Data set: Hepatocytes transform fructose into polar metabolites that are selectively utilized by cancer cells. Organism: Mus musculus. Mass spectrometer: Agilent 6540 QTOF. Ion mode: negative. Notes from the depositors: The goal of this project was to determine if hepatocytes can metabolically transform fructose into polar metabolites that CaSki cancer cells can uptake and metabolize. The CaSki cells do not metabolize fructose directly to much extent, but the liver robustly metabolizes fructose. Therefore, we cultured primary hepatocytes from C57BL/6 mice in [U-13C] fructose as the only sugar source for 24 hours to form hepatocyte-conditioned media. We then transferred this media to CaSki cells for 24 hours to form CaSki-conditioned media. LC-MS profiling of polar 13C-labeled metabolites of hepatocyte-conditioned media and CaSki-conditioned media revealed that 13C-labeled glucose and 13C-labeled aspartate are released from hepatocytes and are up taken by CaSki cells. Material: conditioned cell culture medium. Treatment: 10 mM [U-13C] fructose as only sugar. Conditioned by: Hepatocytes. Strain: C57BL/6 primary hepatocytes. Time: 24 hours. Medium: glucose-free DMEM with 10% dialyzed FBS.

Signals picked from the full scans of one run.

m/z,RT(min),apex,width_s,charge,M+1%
135.949,0.15,8.7e2,18,-,-
121.030,0.15,5.9e2,10,-,-
719.269,0.16,7.8e2,17,-,-
1056.653,0.16,7.6e2,16,-,-
1109.646,0.16,6.7e2,6,-,-
944.949,0.16,6.0e2,9,-,-
1107.304,0.16,5.9e2,6,-,-
426.847,0.20,9.3e2,38,-,-
124.974,0.20,9.1e2,10,-,-
250.037,0.20,8.5e2,6,-,-
157.126,0.20,6.0e2,14,-,-
914.032,0.21,6.0e2,7,-,-
185.082,0.25,9.4e2,8,-,-
1085.305,0.25,6.9e2,10,-,-
324.985,0.26,1.1e3,7,-,-
441.868,0.26,8.5e2,23,-,-
808.060,0.26,7.0e2,16,-,-
172.962,0.28,9.8e2,13,-,-
214.834,0.28,6.9e2,10,-,-
169.101,0.28,6.5e2,21,-,-
355.882,0.28,6.0e2,8,-,-
324.889,0.28,5.9e2,11,-,-
613.297,0.28,5.8e2,7,-,-
348.876,0.30,1.1e3,22,-,-
944.019,0.30,9.0e2,8,-,-
544.975,0.30,7.1e2,13,-,-
1030.657,0.30,6.3e2,7,-,-
1011.663,0.30,6.0e2,10,-,-
123.997,0.31,1.3e3,9,-,-
966.023,0.31,8.0e2,12,-,-
107.935,0.31,7.4e2,28,-,-
294.183,0.31,6.8e2,7,-,-
683.440,0.31,5.9e2,7,-,-
196.870,0.33,5.8e2,6,-,-
230.939,0.35,8.3e2,19,-,-
949.355,0.35,7.9e2,7,-,-
507.843,0.35,7.2e2,11,-,-
280.986,0.36,9.1e2,32,-,-
620.786,0.36,8.2e2,8,-,-
200.943,0.36,7.7e2,9,-,-
